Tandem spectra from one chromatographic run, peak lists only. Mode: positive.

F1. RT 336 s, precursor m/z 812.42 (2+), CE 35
1167.56 12
1166.55 12
1165.50 11
794.60 17
789.98 8
789.30 23
738.42 18
737.78 100
736.92 40
723.89 11
723.11 12
681.13 48
680.30 20
666.53 11

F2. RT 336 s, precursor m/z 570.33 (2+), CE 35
561.92 4
561.30 9
541.49 100
539.36 5
505.82 4
492.06 5
483.02 6

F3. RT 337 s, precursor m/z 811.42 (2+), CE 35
1221.49 7
1165.51 13
1164.53 15
1066.46 6
1065.45 7
793.09 7
788.18 22
737.41 18
736.62 100
722.64 14
680.97 8
680.13 58
666.50 10
665.80 7

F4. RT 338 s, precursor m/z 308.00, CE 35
279.97 100
265.94 55
245.16 14
244.06 92
238.09 4
209.17 9
208.07 11
202.07 27
175.07 7

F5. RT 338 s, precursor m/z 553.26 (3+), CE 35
732.99 42
701.51 46
691.00 90
690.21 90
676.55 63
631.95 100
621.73 37
575.42 68
541.84 67
538.42 32
533.56 41
481.10 21
457.01 32
451.28 32

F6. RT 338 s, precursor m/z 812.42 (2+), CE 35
1167.52 18
1166.50 16
1165.55 14
794.99 11
794.35 10
789.43 38
737.99 94
737.23 100
723.97 19
723.09 11
681.37 55
680.47 52
667.35 12
666.72 9

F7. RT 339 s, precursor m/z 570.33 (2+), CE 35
561.53 14
541.52 100
539.57 8
506.01 7
482.93 5

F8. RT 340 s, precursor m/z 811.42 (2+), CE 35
1222.57 9
1166.44 7
1165.48 20
1164.49 11
1066.50 10
793.94 8
793.30 5
788.46 21
737.43 41
736.73 100
723.04 16
680.96 14
680.22 61
666.38 19

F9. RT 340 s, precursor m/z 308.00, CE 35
280.04 100
265.95 47
245.16 10
244.09 88
209.24 10
208.13 8
202.12 24
180.11 4
175.22 8

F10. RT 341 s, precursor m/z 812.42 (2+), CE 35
1167.55 14
1166.60 15
1165.49 9
795.07 9
794.34 8
789.42 33
737.94 100
737.19 73
728.69 8
723.95 15
723.12 8
681.40 48
680.53 43
667.13 20

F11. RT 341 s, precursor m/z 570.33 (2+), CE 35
561.51 13
541.48 100
539.35 4
505.99 6
491.84 4
482.96 6

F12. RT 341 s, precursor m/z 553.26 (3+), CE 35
691.38 23
690.48 100
676.64 25
632.51 28
631.79 33
621.97 23
575.47 54
541.64 46
533.63 31
481.48 20
460.79 21
457.02 30
451.54 23
425.80 23

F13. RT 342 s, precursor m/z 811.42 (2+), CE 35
1222.56 5
1221.55 7
1165.51 11
1164.53 16
1065.45 7
793.60 7
788.13 17
737.41 14
736.58 100
727.72 5
722.68 13
680.52 27
679.91 33
666.14 15

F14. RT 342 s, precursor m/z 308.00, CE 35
280.02 100
265.97 51
245.08 12
244.09 91
238.02 4
216.16 3
209.08 8
208.05 8
202.06 29
175.13 9

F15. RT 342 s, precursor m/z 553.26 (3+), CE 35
733.06 47
701.53 41
690.92 95
690.22 100
681.61 28
676.49 61
631.98 97
621.74 31
575.54 66
541.86 70
538.45 28
456.98 31
451.40 34
425.84 31

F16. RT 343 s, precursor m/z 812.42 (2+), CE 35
1167.47 12
1166.48 11
1165.36 9
1067.47 7
789.49 25
737.91 100
737.01 49
728.76 9
723.93 16
722.95 11
681.39 44
680.50 39
667.46 10
666.55 12

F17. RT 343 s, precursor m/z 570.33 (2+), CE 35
561.56 14
541.50 100
539.59 7
506.03 8
491.82 4
483.02 5

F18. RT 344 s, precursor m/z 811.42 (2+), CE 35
1222.50 7
1166.60 6
1165.49 18
1164.43 10
1066.51 7
1065.50 6
794.01 10
788.50 25
737.54 37
736.74 100
722.95 20
680.48 60
679.83 16
666.33 21

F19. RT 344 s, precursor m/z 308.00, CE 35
280.11 100
265.93 53
245.03 11
244.07 94
209.20 9
208.10 10
202.11 28
175.12 9

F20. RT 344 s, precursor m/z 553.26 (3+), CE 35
733.07 44
701.44 48
691.03 74
690.30 82
681.73 28
676.45 55
631.90 100
621.72 24
575.42 67
541.88 61
533.72 26
466.30 22
451.44 25
425.72 22

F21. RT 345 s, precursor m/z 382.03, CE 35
313.95 100

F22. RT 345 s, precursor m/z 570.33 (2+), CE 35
561.60 11
541.53 100
539.53 7
506.03 7
483.01 6

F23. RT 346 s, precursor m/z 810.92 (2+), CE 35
1222.59 10
1221.58 12
1165.51 20
1164.47 30
1065.51 15
793.21 16
788.44 16
787.79 14
737.00 80
736.33 100
722.56 25
680.44 38
679.78 47
666.04 25

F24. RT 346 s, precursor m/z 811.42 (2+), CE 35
1222.57 6
1166.63 5
1165.53 16
1164.51 9
1066.48 8
793.61 9
788.52 23
737.97 5
736.98 100
736.33 11
722.76 15
680.98 12
680.18 47
666.28 12

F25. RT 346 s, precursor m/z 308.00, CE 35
280.01 100
265.98 49
245.13 12
244.03 88
238.00 4
209.17 7
208.07 7
202.05 28
175.16 9

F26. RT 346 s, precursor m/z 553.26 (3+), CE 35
733.04 36
701.89 15
690.51 100
676.51 51
631.92 67
621.88 25
575.45 37
542.27 17
541.55 24
538.19 19
533.38 22
456.92 25
451.27 19
426.10 21

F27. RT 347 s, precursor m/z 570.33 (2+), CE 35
561.42 14
541.49 100
539.37 5
505.77 5
492.05 5
482.90 7

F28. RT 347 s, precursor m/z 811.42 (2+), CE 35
1222.66 8
1165.52 22
1164.55 15
1066.52 7
794.04 7
789.07 9
788.35 19
737.47 31
736.77 100
722.99 21
680.90 18
680.18 54
666.80 8
666.10 8

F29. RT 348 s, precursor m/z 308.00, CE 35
280.04 100
266.01 51
245.02 10
244.07 87
209.24 11
208.07 7
202.01 27
180.22 4
175.05 10

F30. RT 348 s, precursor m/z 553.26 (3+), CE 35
733.14 32
701.44 22
690.61 100
631.78 35
575.95 29
541.71 24
539.05 17
534.04 28
532.13 24
494.85 26
481.25 30
473.52 26
468.26 19
457.32 20

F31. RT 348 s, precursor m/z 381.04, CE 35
312.97 100
312.03 36

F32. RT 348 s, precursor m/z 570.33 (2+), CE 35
561.51 14
541.49 100
539.53 7
505.98 8
491.99 5
483.01 5

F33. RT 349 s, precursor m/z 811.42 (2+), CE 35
1221.58 10
1165.48 17
1164.52 25
1065.45 9
793.20 10
788.55 17
787.89 14
736.99 100
736.30 80
727.72 9
722.61 19
681.04 10
680.10 79
666.13 19

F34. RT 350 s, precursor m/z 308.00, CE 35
280.00 100
265.96 51
245.04 13
244.04 87
209.11 7
208.12 9
202.05 31
180.15 3
175.11 7

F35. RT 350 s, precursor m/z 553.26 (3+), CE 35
733.07 48
701.43 32
691.09 49
690.30 100
676.42 31
668.37 25
632.04 67
622.02 28
575.41 56
542.04 48
538.28 25
533.73 31
481.30 29
468.04 29

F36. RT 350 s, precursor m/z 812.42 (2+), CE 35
1224.61 8
1167.57 13
1166.63 15
1165.62 10
794.65 14
789.31 26
737.92 100
737.14 52
724.04 15
723.09 9
681.13 61
680.27 21
667.40 12
666.52 11

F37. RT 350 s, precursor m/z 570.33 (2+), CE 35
561.53 12
541.49 100
539.57 7
505.93 7
491.98 4
482.97 5

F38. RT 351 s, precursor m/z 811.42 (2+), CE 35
1222.57 6
1221.71 4
1166.58 5
1165.54 24
1164.50 8
1066.51 8
794.04 13
793.29 9
788.51 18
737.46 31
736.77 100
722.98 13
680.40 76
666.49 18

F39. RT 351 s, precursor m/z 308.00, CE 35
279.96 100
265.97 48
245.14 14
244.09 84
209.10 9
208.06 8
202.09 28
180.14 4
175.08 8

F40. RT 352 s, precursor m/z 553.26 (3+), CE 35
747.05 15
733.05 15
690.42 100
676.38 22
637.07 17
631.97 32
621.90 23
575.39 34
541.32 17
533.39 15
519.79 15
460.82 18
451.26 14
425.69 17

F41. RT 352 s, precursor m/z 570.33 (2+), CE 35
561.92 5
561.30 9
541.50 100
539.99 4
539.34 4
505.76 5
491.78 3
482.85 5

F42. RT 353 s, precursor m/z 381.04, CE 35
313.07 100
312.06 44

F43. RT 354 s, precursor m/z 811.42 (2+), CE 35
1221.52 6
1165.53 11
1164.48 15
1065.45 6
793.54 9
788.51 15
787.75 9
737.42 19
736.62 100
722.63 13
680.94 8
680.10 54
666.53 10
665.80 7

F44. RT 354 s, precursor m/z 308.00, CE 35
279.99 100
266.04 41
245.05 12
244.09 84
209.14 9
208.17 7
202.06 27
175.09 9

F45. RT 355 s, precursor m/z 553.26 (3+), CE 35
756.94 40
732.80 72
690.94 100
690.27 81
681.75 41
676.26 89
631.75 90
575.38 58
541.80 77
538.32 54
529.47 74
460.75 44
457.60 44
426.13 48

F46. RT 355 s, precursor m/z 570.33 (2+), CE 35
561.98 4
561.33 9
541.48 100
539.36 5
505.92 7
491.80 4
482.99 6

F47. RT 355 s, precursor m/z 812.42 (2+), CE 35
1167.53 11
1166.60 9
1165.57 6
1067.50 5
794.51 11
789.29 24
738.49 14
737.73 100
736.74 23
723.63 16
681.17 51
680.20 14
667.31 8
666.48 8

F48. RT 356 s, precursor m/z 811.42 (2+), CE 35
1222.51 7
1165.46 20
1164.48 8
1066.46 7
793.69 10
789.01 8
788.33 19
737.54 25
736.78 100
728.06 6
722.81 15
680.99 13
680.25 52
666.54 14

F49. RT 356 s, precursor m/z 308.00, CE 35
280.03 100
265.94 46
245.04 13
244.07 80
209.17 10
208.12 7
202.02 27
175.07 9

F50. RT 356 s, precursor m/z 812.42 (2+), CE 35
1167.54 11
1166.56 8
1165.63 11
1067.62 8
794.62 17
789.46 27
737.90 100
736.97 60
723.97 13
723.20 12
681.93 7
681.24 34
680.45 42
667.08 16

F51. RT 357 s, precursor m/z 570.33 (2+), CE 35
561.93 5
561.30 8
541.50 100
539.90 3
539.29 4
505.96 8
491.95 5
483.01 6

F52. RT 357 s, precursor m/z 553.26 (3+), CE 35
733.14 38
691.08 100
690.33 87
676.49 68
632.25 35
631.53 25
621.93 34
575.34 60
541.83 47
533.38 27
532.00 32
481.82 30
460.93 39
456.88 47

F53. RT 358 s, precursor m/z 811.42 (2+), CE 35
1222.53 9
1221.61 5
1166.62 5
1165.54 19
1164.65 9
1066.43 6
793.58 12
788.44 22
737.43 33
736.74 100
722.74 14
680.34 65
666.91 5
666.22 15

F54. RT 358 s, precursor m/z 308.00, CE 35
280.02 100
265.95 43
245.14 16
244.01 92
223.02 3
209.17 8
208.09 6
201.98 30
180.18 3
175.04 9

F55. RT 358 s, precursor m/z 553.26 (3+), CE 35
747.12 34
733.06 61
701.80 38
691.43 28
690.43 100
676.94 33
632.42 33
631.77 49
575.16 57
541.96 54
532.69 45
481.16 31
457.10 44
451.17 40

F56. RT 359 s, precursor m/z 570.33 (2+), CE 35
561.96 5
561.31 6
548.50 3
541.51 100
539.38 4
506.01 7
492.06 5
483.01 5

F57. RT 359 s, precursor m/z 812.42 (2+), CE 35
1167.48 10
1166.50 12
1165.47 10
795.04 8
794.27 8
789.48 29
737.94 100
737.02 53
723.93 10
723.12 9
681.43 40
680.47 38
667.35 9
666.50 11

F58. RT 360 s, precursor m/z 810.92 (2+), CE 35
1221.53 12
1165.56 14
1164.53 26
1065.44 12
994.51 9
793.22 19
788.50 14
787.86 18
736.95 78
736.33 100
727.62 9
722.58 25
680.07 100
666.05 27

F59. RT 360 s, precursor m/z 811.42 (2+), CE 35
1222.50 5
1221.58 6
1165.54 11
1164.58 15
1065.54 7
793.16 6
788.12 18
737.39 15
736.61 100
722.63 13
680.90 7
680.11 50
666.55 7
665.85 8

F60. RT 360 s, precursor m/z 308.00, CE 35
279.98 100
266.00 44
245.07 11
244.05 87
209.06 11
208.09 7
202.00 28
175.12 9

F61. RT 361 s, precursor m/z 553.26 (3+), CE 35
747.05 12
733.04 15
691.45 15
690.54 100
676.44 44
632.47 17
631.76 33
622.02 17
575.51 38
542.26 24
541.27 12
481.24 13
451.34 14
425.79 21

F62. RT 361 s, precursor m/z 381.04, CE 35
313.00 100
311.96 34

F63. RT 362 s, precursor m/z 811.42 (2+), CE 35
1222.62 10
1166.48 6
1165.52 18
1164.57 9
1066.37 7
793.95 10
793.30 5
788.53 23
737.53 32
736.75 100
722.96 17
680.59 47
679.97 17
666.22 13

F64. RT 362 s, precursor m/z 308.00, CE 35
280.01 100
265.93 51
245.15 12
244.04 85
209.11 9
208.10 8
202.06 28
175.13 8

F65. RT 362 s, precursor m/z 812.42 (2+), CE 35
1224.55 7
1167.45 12
1166.54 15
1165.52 10
794.58 17
789.26 23
737.96 100
737.13 72
729.09 10
723.83 13
722.94 7
681.41 47
680.54 44
667.20 17

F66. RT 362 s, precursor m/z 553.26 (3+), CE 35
701.47 31
691.49 16
690.51 100
677.01 22
676.27 18
632.01 69
621.93 22
575.25 29
541.73 48
538.15 15
481.27 19
460.66 18
451.35 14
425.89 17

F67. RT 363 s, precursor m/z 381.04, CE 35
312.98 100
311.99 35

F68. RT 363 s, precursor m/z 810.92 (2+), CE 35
1222.54 7
1221.54 12
1165.54 15
1164.56 27
1065.49 12
793.49 14
788.51 11
787.85 14
736.93 64
736.24 91
727.57 9
722.59 22
680.07 100
666.11 25

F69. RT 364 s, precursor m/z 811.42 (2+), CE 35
1221.59 6
1165.57 15
1164.52 15
1066.56 5
1065.45 6
793.89 7
793.10 7
788.18 21
737.43 19
736.65 100
722.65 12
680.44 41
679.77 21
666.13 16

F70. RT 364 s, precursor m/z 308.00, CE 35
280.04 100
266.02 47
245.18 9
244.09 81
209.18 10
208.07 7
202.11 24
180.08 4
175.06 10

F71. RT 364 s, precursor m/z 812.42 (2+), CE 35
1167.53 11
1166.54 10
1165.49 9
794.64 14
789.33 27
737.96 100
737.03 55
728.80 6
723.94 17
723.09 10
681.40 48
680.45 39
667.52 15
666.56 8

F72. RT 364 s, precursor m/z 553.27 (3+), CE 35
733.06 53
701.30 71
691.07 98
690.25 74
681.77 41
676.49 63
631.91 100
622.00 66
575.40 67
541.71 84
538.54 52
533.19 40
481.07 55
426.02 65

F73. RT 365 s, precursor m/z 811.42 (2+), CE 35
1222.63 6
1166.58 5
1165.55 14
1164.54 6
1066.47 5
793.68 8
788.52 18
736.92 100
728.09 6
723.56 5
722.75 9
680.35 48
666.91 5
666.18 10

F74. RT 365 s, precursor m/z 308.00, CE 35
280.01 100
265.93 40
245.12 14
244.08 95
238.10 3
209.16 10
208.13 7
202.04 28
180.08 3
175.06 9

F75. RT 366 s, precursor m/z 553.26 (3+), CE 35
732.88 17
702.03 15
701.23 13
690.43 100
681.70 14
676.51 31
632.00 51
621.94 19
575.37 35
541.95 36
538.48 16
533.68 27
457.09 24
425.69 14

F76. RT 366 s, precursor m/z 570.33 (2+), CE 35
561.51 15
541.53 100
539.57 7
505.99 7
491.93 6
483.01 6

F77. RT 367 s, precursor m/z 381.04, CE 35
313.03 100
312.15 50

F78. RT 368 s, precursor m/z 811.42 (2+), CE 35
1221.55 11
1165.55 18
1164.53 29
1065.50 13
793.98 9
793.13 13
788.11 32
736.97 100
736.35 97
722.62 22
680.95 13
680.09 92
666.58 14
665.82 14

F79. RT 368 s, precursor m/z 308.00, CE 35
280.11 100
266.01 46
245.04 11
244.04 86
237.96 3
209.15 10
208.10 7
202.11 27
180.17 3
175.07 9

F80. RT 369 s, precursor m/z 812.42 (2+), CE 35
1224.47 7
1167.54 11
1166.56 11
1165.52 10
794.86 8
789.44 24
737.90 100
737.03 55
723.93 12
723.02 9
682.00 8
681.12 58
680.29 18
667.49 12

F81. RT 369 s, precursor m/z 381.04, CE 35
313.00 100
311.93 30

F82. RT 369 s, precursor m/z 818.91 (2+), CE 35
1165.55 21
1164.54 44
1065.38 16
801.10 19
787.49 12
786.56 100
778.60 25
777.85 40
744.67 19
736.48 80
687.78 11
680.01 64
666.66 11
665.79 17

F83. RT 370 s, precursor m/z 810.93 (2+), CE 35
1221.50 9
1165.55 11
1164.46 13
1065.52 7
793.57 10
788.02 20
737.39 8
736.54 100
722.55 12
680.92 5
680.00 51
666.45 8
665.79 8
533.26 6

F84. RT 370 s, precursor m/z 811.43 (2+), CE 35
1222.61 5
1221.87 4
1166.52 4
1165.61 16
1164.57 7
1066.36 6
793.73 8
788.34 17
737.93 5
736.89 100
723.06 13
680.29 59
667.03 4
666.29 12

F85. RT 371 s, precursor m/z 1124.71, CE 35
1096.58 25
1066.87 100
932.58 52
812.52 39

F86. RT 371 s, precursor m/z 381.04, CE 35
363.07 5
313.02 100
311.97 31
291.09 3
240.11 5
219.05 16

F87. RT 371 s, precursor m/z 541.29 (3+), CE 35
936.42 5
809.30 4
737.35 12
736.64 100
509.62 14
491.27 7
406.93 6
165.28 3

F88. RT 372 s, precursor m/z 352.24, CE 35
235.10 100
118.21 3

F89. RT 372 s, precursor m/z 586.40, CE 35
468.86 100
351.87 34
235.03 10

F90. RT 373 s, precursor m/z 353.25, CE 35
236.25 100
235.12 65
119.34 3

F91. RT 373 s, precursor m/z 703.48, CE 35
600.21 100
351.42 15

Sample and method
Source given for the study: Spinacia oleracea
Instrument: LTQ-FT (Thermo Fisher Scientific)
Sample: cultivar: Kanaji; organism: Spinacia oleracea; tissue: leaf
Data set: Comparison of leaf metabolites among spinach varieties
Accession: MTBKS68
